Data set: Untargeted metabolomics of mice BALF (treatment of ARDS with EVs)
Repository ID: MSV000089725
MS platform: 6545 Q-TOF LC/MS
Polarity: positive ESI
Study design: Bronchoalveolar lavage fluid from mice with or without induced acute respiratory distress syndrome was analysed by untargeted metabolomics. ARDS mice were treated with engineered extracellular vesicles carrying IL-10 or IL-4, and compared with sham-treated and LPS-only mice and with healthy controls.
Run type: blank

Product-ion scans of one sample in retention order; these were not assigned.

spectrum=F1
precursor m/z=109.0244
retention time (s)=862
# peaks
109.025	100;
79.014	12;
92.982	11;
100.009	8;
59.006	8;
90.979	3;
107.011	3;
78.954	1;
88.951	1;
93.035	1

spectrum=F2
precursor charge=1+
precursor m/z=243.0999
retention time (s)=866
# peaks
166.941	100;
224.911	78;
192.936	67;
189.923	66;
182.089	63;
197.066	52;
51.006	41;
139.004	39;
93.069	30;
196.940	29;
210.907	24;
193.009	22;
99.044	20;
165.088	19

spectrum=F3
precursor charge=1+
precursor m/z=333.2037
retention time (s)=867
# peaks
333.204	100;
127.006	48;
256.999	46;
303.045	20;
289.145	18;
155.105	17;
126.061	16;
301.130	15;
226.980	14;
163.079	13;
301.171	13;
228.889	13;
287.943	13;
255.127	12

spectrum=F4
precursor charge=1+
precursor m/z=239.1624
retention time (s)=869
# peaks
84.960	100;
188.971	73;
192.961	42;
194.977	36;
69.069	36;
206.959	35;
239.161	33;
123.084	27;
71.048	26;
184.083	25;
174.956	23;
105.030	21;
84.980	10;
179.179	8

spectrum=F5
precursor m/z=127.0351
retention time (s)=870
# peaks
127.035	100;
109.024	29;
95.010	25;
79.014	8;
117.947	7;
103.960	4;
110.986	3;
82.958	3;
79.047	1

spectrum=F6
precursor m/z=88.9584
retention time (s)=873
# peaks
72.958	100;
60.952	83;
60.975	26;
86.954	16;
56.942	15

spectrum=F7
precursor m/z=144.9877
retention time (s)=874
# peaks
84.960	100;
144.985	75;
135.968	11;
128.982	9;
88.933	7;
116.983	4;
112.989	4;
101.983	3;
127.967	2;
84.994	2

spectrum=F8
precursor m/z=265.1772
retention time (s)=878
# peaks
265.177	100;
233.075	17;
232.993	15;
219.998	7;
205.054	5;
219.963	4;
247.134	3;
247.012	3;
233.029	3;
247.151	3;
235.998	3;
232.970	2;
222.269	2;
219.070	2

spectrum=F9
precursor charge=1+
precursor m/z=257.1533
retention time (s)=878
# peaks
93.066	100;
184.986	83;
135.082	70;
97.100	68;
197.156	67;
197.973	61;
210.957	46;
96.049	43;
85.063	39;
164.892	36;
206.905	34;
84.956	33;
196.990	30;
192.941	26

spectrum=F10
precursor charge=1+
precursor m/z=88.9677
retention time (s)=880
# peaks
66.999	100;
56.942	98;
56.964	78;
72.936	71;
55.935	66;
63.022	44;
60.985	33;
84.972	27;
84.957	22;
71.928	5;
67.039	3

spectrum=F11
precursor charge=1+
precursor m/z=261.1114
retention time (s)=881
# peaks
261.110	100;
55.016	56;
81.070	51;
213.026	51;
210.926	49;
216.183	41;
120.048	35;
196.957	34;
222.919	28;
228.977	28;
131.085	23;
224.901	23;
231.140	22;
159.081	20

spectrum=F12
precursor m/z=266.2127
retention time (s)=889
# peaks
266.211	100;
224.924	13;
247.939	6;
175.008	5;
216.164	5;
233.940	4;
189.164	4;
224.952	3;
90.950	2;
234.884	1;
224.233	1;
216.205	1;
157.947	1

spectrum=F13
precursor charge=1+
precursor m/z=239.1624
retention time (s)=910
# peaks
239.159	100;
59.048	90;
160.940	71;
139.041	62;
157.099	60;
95.083	45;
105.037	43;
163.076	40;
151.152	31;
81.031	28;
139.111	26;
215.937	25;
221.960	24;
174.965	24

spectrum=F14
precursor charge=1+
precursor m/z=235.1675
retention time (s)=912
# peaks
179.109	100;
72.078	92;
105.031	62;
58.066	56;
191.015	47;
165.161	33;
188.967	32;
217.195	29;
135.086	25;
235.168	21;
203.103	16;
83.083	9;
179.150	6;
188.994	3

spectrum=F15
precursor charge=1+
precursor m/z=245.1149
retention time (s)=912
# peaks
213.025	100;
226.901	85;
183.016	84;
197.034	46;
210.115	37;
161.063	31;
209.171	27;
86.004	24;
183.046	8;
213.068	7

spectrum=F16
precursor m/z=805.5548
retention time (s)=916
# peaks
805.555	100;
801.071	6;
795.109	5;
789.794	5;
146.981	3;
796.464	3;
797.431	3;
801.223	2;
757.367	2;
782.995	2;
752.371	2;
620.747	2;
131.070	1;
773.000	1

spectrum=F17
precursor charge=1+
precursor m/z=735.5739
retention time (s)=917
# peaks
184.074	100;
185.076	17;
735.574	11;
86.097	5;
135.120	3;
60.079	2

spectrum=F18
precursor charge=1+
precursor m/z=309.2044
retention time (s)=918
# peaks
309.203	100;
291.193	17;
277.173	11;
290.890	9;
232.890	9;
139.111	7;
245.886	7;
276.875	6;
258.945	4;
179.062	4;
207.139	2;
111.025	2;
245.052	1;
277.238	1

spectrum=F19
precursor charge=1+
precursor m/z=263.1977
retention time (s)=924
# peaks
263.196	100;
198.939	83;
186.899	55;
147.045	47;
218.906	34;
57.031	32;
84.959	30;
133.027	29;
184.973	29;
123.044	24;
88.978	23;
244.968	16;
71.048	16;
219.070	16

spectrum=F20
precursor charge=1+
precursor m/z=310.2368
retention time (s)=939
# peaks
310.234	100;
149.022	10;
259.921	10;
83.083	8;
250.059	6;
84.960	5;
292.190	5;
277.917	5;
85.103	5;
261.048	5;
213.900	4;
279.119	4;
220.130	4;
245.957	3

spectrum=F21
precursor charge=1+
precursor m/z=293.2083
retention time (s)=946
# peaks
293.208	100;
277.095	78;
135.064	62;
261.043	58;
224.905	57;
119.083	56;
217.053	52;
214.945	43;
111.012	38;
129.066	34;
123.082	33;
84.957	28;
229.073	27;
175.037	27

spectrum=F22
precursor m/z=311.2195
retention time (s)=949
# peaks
311.220	100;
279.192	7;
279.973	4;
278.981	4;
264.961	4;
187.018	3;
279.084	3;
267.174	3;
292.963	2;
293.247	2;
278.953	1;
238.154	1;
275.205	1;
212.915	1

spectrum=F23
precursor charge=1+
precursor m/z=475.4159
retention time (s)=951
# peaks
107.050	100;
149.059	31;
163.113	23;
57.069	9;
325.093	9;
394.017	7;
233.067	6;
400.158	6;
475.415	6;
379.156	5;
85.100	5;
351.133	4;
87.098	4;
99.097	4

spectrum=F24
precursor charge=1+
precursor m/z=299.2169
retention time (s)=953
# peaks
299.219	100;
260.966	10;
133.063	9;
62.951	7;
221.142	6;
252.934	6;
240.978	5;
282.792	5;
283.043	5;
155.083	4;
204.979	4;
137.132	4;
199.062	4;
241.072	3

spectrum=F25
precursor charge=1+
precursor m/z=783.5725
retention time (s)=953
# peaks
184.074	100;
783.571	47;
724.497	25;
600.505	22;
185.076	20;
146.979	12;
86.098	9;
87.100	5;
600.665	4;
724.573	4;
578.525	3;
723.492	3;
124.999	3;
441.231	2

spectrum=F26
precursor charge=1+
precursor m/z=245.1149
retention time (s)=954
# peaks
183.015	100;
226.907	89;
212.911	73;
153.005	70;
180.953	44;
202.167	29;
226.952	5

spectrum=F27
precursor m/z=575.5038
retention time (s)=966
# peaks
575.506	100;
60.079	3;
495.383	2;
296.184	2;
558.855	2;
379.779	2;
531.002	2;
568.402	1;
123.942	1;
377.317	1

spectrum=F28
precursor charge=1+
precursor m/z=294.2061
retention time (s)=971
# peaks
294.202	100;
150.027	43;
84.959	38;
248.049	35;
230.024	21;
88.979	15;
230.882	14;
247.988	11;
203.104	11;
248.075	10;
176.934	7;
190.951	5;
90.987	4;
203.992	2

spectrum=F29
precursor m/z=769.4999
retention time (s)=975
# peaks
769.499	100;
756.551	6;
757.545	4;
526.328	3;
507.269	2;
387.057	2;
505.302	2;
756.620	2;
755.527	1;
765.305	1;
195.006	1;
708.693	1;
766.482	1;
377.088	1

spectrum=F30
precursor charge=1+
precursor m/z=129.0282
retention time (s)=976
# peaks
97.005	100;
76.997	22;
79.011	20;
109.027	19;
95.004	17;
68.982	16;
89.017	9;
94.988	8;
92.998	7;
68.942	6;
85.010	6;
59.049	2
